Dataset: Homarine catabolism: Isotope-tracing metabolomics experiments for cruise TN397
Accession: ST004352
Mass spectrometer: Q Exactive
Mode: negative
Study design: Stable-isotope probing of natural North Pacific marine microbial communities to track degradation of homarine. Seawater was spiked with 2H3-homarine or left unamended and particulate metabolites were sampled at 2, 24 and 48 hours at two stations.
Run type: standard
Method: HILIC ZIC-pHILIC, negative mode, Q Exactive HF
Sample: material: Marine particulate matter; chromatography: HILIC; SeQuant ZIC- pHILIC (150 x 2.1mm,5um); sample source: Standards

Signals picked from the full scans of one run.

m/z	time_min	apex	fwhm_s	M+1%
303.0505	7.98	1.3e5	8	-
214.0802	7.98	1.1e5	24	-
204.0882	7.98	5.5e4	39	-
226.9308	7.98	4.0e4	20	-
134.8937	7.99	3.8e5	9	-
136.8907	7.99	1.1e5	13	-
61.0360	7.99	9.4e4	42	-
139.9371	7.99	4.0e4	13	-
246.0572	8.01	9.3e4	9	-
135.8938	8.01	3.6e4	6	-
208.9342	8.02	3.6e5	8	-
98.9657	8.02	3.4e5	18	-
264.1092	8.02	6.9e4	19	-
123.9459	8.02	3.7e4	9	-
210.9314	8.04	1.6e5	9	-
115.0291	8.04	4.3e4	7	-
216.0889	8.05	5.2e4	5	-
179.0570	8.05	3.9e4	9	-
202.1082	8.07	5.4e4	20	-
148.0620	8.07	3.6e4	7	-
95.9511	8.07	3.6e4	5	-
215.0094	8.07	3.4e4	10	-
199.1699	8.08	3.8e4	26	-
270.1016	8.08	3.2e4	6	-
76.0028	8.10	6.8e4	10	-
109.0509	8.10	4.1e4	13	-
73.0157	8.12	6.8e4	18	-
248.7664	8.12	5.5e4	9	-
97.0648	8.12	4.8e4	11	-
61.0270	8.13	1.0e5	15	-
95.0603	8.13	4.6e4	17	-
99.0440	8.13	3.9e4	17	-
110.0237	8.15	5.7e4	13	-
94.0395	8.15	4.4e4	5	-
134.9596	8.15	3.2e4	5	-
123.9906	8.15	3.1e4	9	-
146.0714	8.18	4.1e5	4	-
185.0827	8.18	7.2e4	10	-
151.0617	8.18	6.8e4	34	-
164.0458	8.18	5.3e4	13	-
191.0932	8.18	5.0e4	11	-
178.0617	8.18	4.7e4	8	-
140.0708	8.18	4.7e4	20	-
158.0465	8.19	5.0e4	18	-
150.0300	8.19	3.7e4	5	-
119.0339	8.21	2.5e5	10	-
61.0363	8.21	9.5e4	20	-
80.0106	8.21	4.7e4	18	-
185.0451	8.21	3.9e4	9	-
61.0026	8.23	9.6e4	14	-
114.9348	8.23	4.6e4	18	-
134.0463	8.23	4.6e4	10	-
94.9306	8.26	4.3e4	6	-
143.0342	8.27	5.1e4	7	-
84.0443	8.29	4.6e4	10	-
167.0534	8.29	4.3e4	6	-
97.0648	8.29	3.8e4	5	-
116.0342	8.32	4.2e4	15	-
93.0002	8.32	4.2e4	12	-
123.9918	8.32	3.2e4	9	-
150.0300	8.35	5.0e4	6	-
147.0294	8.35	4.1e4	10	-
230.1033	8.36	3.0e5	18	-
142.0864	8.36	1.6e5	17	-
117.0547	8.36	7.8e4	19	-
114.5470	8.38	2.8e5	16	-
186.1130	8.38	1.9e5	18	-
354.0323	8.38	5.3e4	9	-
226.9285	8.38	3.4e4	7	-
103.0583	8.39	3.6e4	5	-
61.0271	8.41	9.7e4	6	-
137.0450	8.41	7.6e4	6	-
129.0296	8.41	5.1e4	32	-
112.0393	8.41	4.8e4	30	-
94.0036	8.41	3.8e4	8	-
94.9307	8.43	6.1e4	8	-
114.9350	8.43	4.3e4	8	-
195.9055	8.43	3.8e4	8	-
391.1546	8.44	7.6e4	12	-
73.0157	8.44	6.1e4	16	-
293.1763	8.44	4.4e4	13	-
112.0142	8.44	4.1e4	31	-
95.0276	8.44	3.8e4	8	-
174.0778	8.46	8.5e4	10	-
202.0482	8.46	8.0e4	14	-
207.0884	8.46	3.8e4	6	-
172.0622	8.47	1.2e5	32	-
200.0938	8.47	7.4e4	30	-
184.0621	8.47	5.5e4	34	-
216.0890	8.47	4.8e4	14	-
146.0351	8.49	8.6e4	27	-
107.0370	8.49	7.5e4	112	-
101.0345	8.49	6.2e4	32	-
94.0400	8.49	4.8e4	10	-
178.0616	8.49	4.6e4	14	-
143.0344	8.49	3.4e4	11	-
146.0715	8.50	4.3e5	6	-
215.0925	8.50	7.1e4	28	-
190.0729	8.50	7.0e4	52	-
79.9562	8.50	6.0e4	47	-
136.0395	8.52	2.5e5	11	-
61.0039	8.52	9.7e4	22	-
257.9391	8.52	5.7e4	17	-
61.0078	8.52	4.5e4	8	-
61.1149	8.53	2.2e5	52	-
201.0776	8.53	7.8e4	11	-
104.0423	8.53	5.5e4	25	-
157.0114	8.53	4.9e4	11	-
174.0666	8.53	4.7e4	9	-
140.0707	8.53	4.1e4	11	-
115.0058	8.53	3.7e4	8	-
123.0302	8.53	3.4e4	15	-
338.0044	8.55	2.3e5	15	-
160.0509	8.55	8.1e4	21	-
117.0448	8.55	5.3e4	5	-
145.0511	8.56	4.8e5	30	-
131.0354	8.56	2.9e5	17	-
61.0041	8.56	7.5e4	12	-
109.0509	8.56	5.4e4	16	-
239.1066	8.56	5.3e4	67	-
156.0560	8.56	4.9e4	14	-
185.0827	8.56	4.9e4	18	-
155.9461	8.56	4.5e4	7	-
154.0614	8.56	4.4e4	9	-
61.0175	8.58	3.6e5	26	-
66.0085	8.58	3.1e5	19	-
122.0349	8.58	2.9e5	44	-
108.0556	8.58	1.7e5	31	-
61.0270	8.58	1.1e5	16	-
139.0504	8.58	9.6e4	11	-
160.0621	8.58	9.3e4	9	-
123.0190	8.58	8.6e4	25	-
179.0569	8.58	8.6e4	8	-
164.0823	8.58	6.9e4	7	-
154.0502	8.58	6.1e4	13	-
80.0243	8.58	4.9e4	4	-
148.0620	8.58	4.7e4	14	-
114.0550	8.58	4.7e4	16	-
150.0301	8.58	4.4e4	6	-
122.0714	8.59	4.5e4	21	-
225.0891	8.61	5.5e4	18	-
337.9063	8.61	4.9e4	22	-
126.0664	8.61	4.1e4	6	-
103.0276	8.62	4.6e4	20	-
235.9534	8.64	1.1e5	55	-
287.0775	8.64	8.7e4	18	-
183.0671	8.64	4.5e4	17	-
80.0106	8.64	4.3e4	6	-
123.9908	8.64	3.3e4	16	-
116.0342	8.65	4.8e4	16	-
85.0035	8.65	4.0e4	7	-
154.9466	8.69	3.1e5	32	-
61.0359	8.69	1.2e5	69	-
173.9569	8.69	1.2e5	22	-
232.9246	8.69	1.0e5	22	-
117.9276	8.69	5.5e4	60	-
310.9024	8.69	4.9e4	13	-
228.0698	8.70	4.9e4	5	-
93.0002	8.70	4.1e4	13	-
105.0447	8.72	4.6e5	41	-
107.0433	8.72	4.1e5	7	-
186.0779	8.72	2.2e5	22	-
158.0464	8.72	8.7e4	10	-
137.0459	8.72	8.7e4	15	-
138.0300	8.72	8.5e4	25	-
203.0928	8.72	7.8e4	13	-
216.0889	8.72	7.2e4	9	-
191.0933	8.72	6.3e4	33	-
158.0716	8.72	5.4e4	13	-
212.2357	8.72	3.7e4	10	-
143.0344	8.73	4.8e4	5	-
210.9314	8.76	5.0e4	19	-
115.0027	8.78	3.4e4	7	-
174.9541	8.79	9.0e4	16	-
188.0573	8.79	4.7e4	15	-
115.0291	8.79	3.6e4	12	-
114.9350	8.81	5.7e4	8	-
76.9868	8.82	3.8e5	4	-
122.0349	8.82	2.9e5	27	-
76.0028	8.82	1.4e5	11	-
140.0456	8.82	9.4e4	39	-
94.0400	8.82	8.5e4	19	-
120.0193	8.82	7.7e4	55	-
151.0617	8.82	7.2e4	30	-
150.0301	8.82	5.5e4	6	-
112.0393	8.82	5.3e4	35	-
119.0353	8.82	5.0e4	7	-
123.0666	8.82	4.4e4	9	-
164.0459	8.84	5.4e4	18	-
215.0094	8.84	4.6e4	19	-
61.0268	8.87	1.0e5	13	-
471.9434	8.87	9.0e4	8	-
154.0614	8.88	4.3e4	5	-
109.5407	8.90	1.1e5	15	-
157.0113	8.90	6.6e4	15	-
242.1040	8.90	4.2e4	16	-
157.0501	8.91	2.5e5	28	-
83.0127	8.91	8.7e4	14	-
104.0243	8.93	7.9e4	46	-
112.0142	8.93	5.2e4	30	-
